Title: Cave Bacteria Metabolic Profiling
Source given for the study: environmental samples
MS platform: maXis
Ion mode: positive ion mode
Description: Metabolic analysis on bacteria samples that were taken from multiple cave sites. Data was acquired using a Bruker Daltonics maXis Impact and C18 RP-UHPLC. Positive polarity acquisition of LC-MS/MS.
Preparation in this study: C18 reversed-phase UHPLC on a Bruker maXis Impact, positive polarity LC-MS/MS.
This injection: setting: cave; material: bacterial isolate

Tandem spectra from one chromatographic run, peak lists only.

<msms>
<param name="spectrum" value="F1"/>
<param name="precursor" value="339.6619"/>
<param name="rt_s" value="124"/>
<mz_values>84.0832 120.0831 130.0482 134.0714 156.0780 165.0783 180.0755 190.0608 193.0707 207.0878 217.0693 227.1025 235.0824 236.0858 294.1210 304.1029 322.1142 323.1266</mz_values>
<intensity_values>11 15 14 23 12 12 40 23 36 24 20 11 100 20 12 30 25 12</intensity_values>
</msms>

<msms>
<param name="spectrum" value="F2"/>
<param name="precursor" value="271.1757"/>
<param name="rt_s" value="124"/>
<mz_values>84.0829 86.0946 100.0383 110.0716 112.0859 118.9419 130.0642 140.0794 141.0270 141.0683 157.0786 158.0568 160.0932 173.1272 198.0655 208.1494 254.1463 271.1767</mz_values>
<intensity_values>29 21 27 20 99 21 100 22 23 20 23 22 22 20 20 31 23 61</intensity_values>
</msms>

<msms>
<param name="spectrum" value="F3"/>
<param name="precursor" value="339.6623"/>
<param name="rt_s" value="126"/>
<mz_values>110.0715 129.1015 134.0697 147.0800 165.0755 180.0756 189.0742 193.0713 207.0851 218.0560 227.1047 235.0819 236.0847 238.0897 264.1116 294.1198 304.1019 322.1144</mz_values>
<intensity_values>16 15 18 12 11 27 14 15 13 12 9 100 17 10 9 26 16 16</intensity_values>
</msms>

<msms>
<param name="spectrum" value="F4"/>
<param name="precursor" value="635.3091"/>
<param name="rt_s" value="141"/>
<mz_values>129.1010 147.1114 181.0976 215.1379 244.1280 244.1649 245.0937 245.1287 245.1648 255.1120 267.1144 328.1641 341.1808 342.1820 391.2340 392.1630 393.1669 571.3223</mz_values>
<intensity_values>10 11 31 10 62 47 19 18 10 10 12 33 100 25 10 40 11 22</intensity_values>
</msms>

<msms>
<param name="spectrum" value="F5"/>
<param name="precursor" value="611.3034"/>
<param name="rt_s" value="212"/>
<mz_values>116.0703 155.0818 183.1491 184.1521 195.1123 211.1437 212.1447 229.1548 243.1333 283.1412 284.1245 320.1600 321.1624 326.2078 327.2085 380.1936 415.2207 433.2428</mz_values>
<intensity_values>17 32 100 16 32 80 19 16 17 23 35 89 31 46 15 24 33 19</intensity_values>
</msms>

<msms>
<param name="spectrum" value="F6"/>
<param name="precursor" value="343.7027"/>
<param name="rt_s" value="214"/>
<mz_values>112.0875 113.0696 120.0796 127.0862 140.0814 152.0821 154.0960 155.0806 157.1076 169.1084 170.1081 185.0701 186.1349 197.1031 214.1303 217.1328 229.1533 311.1792</mz_values>
<intensity_values>68 13 14 40 21 13 15 42 15 97 11 13 57 48 100 32 39 20</intensity_values>
</msms>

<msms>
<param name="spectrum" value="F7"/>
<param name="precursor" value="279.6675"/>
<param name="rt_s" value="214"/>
<mz_values>98.0616 103.0535 120.0810 121.0833 129.1071 131.0497 143.1497 166.0857 169.1334 171.1493 180.1012 182.1163 195.1114 197.1250 199.1443 201.1229 217.1372 263.1370</mz_values>
<intensity_values>12 13 100 12 7 6 6 9 14 48 8 30 5 5 15 5 7 6</intensity_values>
</msms>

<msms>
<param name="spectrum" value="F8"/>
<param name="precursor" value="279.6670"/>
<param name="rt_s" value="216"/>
<mz_values>84.0842 98.0601 103.0533 120.0812 126.0543 130.0629 132.0443 149.0230 169.1334 171.1482 172.1505 180.1013 182.1170 183.1165 197.1288 199.1441 200.1440 263.1366</mz_values>
<intensity_values>6 10 18 100 7 5 5 6 12 29 6 9 18 6 5 10 5 8</intensity_values>
</msms>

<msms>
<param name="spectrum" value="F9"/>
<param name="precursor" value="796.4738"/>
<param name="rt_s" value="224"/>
<mz_values>120.0810 129.1010 155.0811 199.0888 229.1543 230.1126 230.1558 243.1810 302.1473 326.2049 356.1263 441.2164 469.2135 530.2953 531.3013 554.2999 711.3755 796.4734</mz_values>
<intensity_values>8 22 18 9 100 17 15 32 8 9 20 21 10 38 13 12 16 58</intensity_values>
</msms>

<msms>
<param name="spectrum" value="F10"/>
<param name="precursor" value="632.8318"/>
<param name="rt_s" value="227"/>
<mz_values>147.0769 155.0798 183.1489 184.0747 217.1347 218.1371 227.1045 229.1549 244.1291 245.1304 256.1315 263.1394 337.2228 338.2236 358.1400 360.1947 365.2176 375.1965</mz_values>
<intensity_values>30 32 21 19 32 12 13 67 100 26 15 21 21 10 14 23 20 15</intensity_values>
</msms>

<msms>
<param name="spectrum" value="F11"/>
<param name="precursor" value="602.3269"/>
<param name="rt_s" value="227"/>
<mz_values>164.0466 166.0603 183.1496 199.1084 211.1436 217.1334 226.1183 227.1013 229.1538 244.1290 249.1341 277.1298 279.1454 326.2066 346.1884 358.1972 374.1797 487.2656</mz_values>
<intensity_values>31 74 60 23 48 41 24 25 100 23 74 65 42 31 49 35 31 27</intensity_values>
</msms>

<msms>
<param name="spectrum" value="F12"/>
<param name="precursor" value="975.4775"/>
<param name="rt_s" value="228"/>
<mz_values>134.0720 183.1492 211.1438 229.1542 247.1556 275.1508 326.2069 374.1779 509.1982 600.3483 601.3531 622.2802 623.2779 650.2750 651.2823 860.4118 861.4224 975.4774</mz_values>
<intensity_values>15 15 24 20 17 21 45 16 39 32 15 36 14 84 27 41 20 100</intensity_values>
</msms>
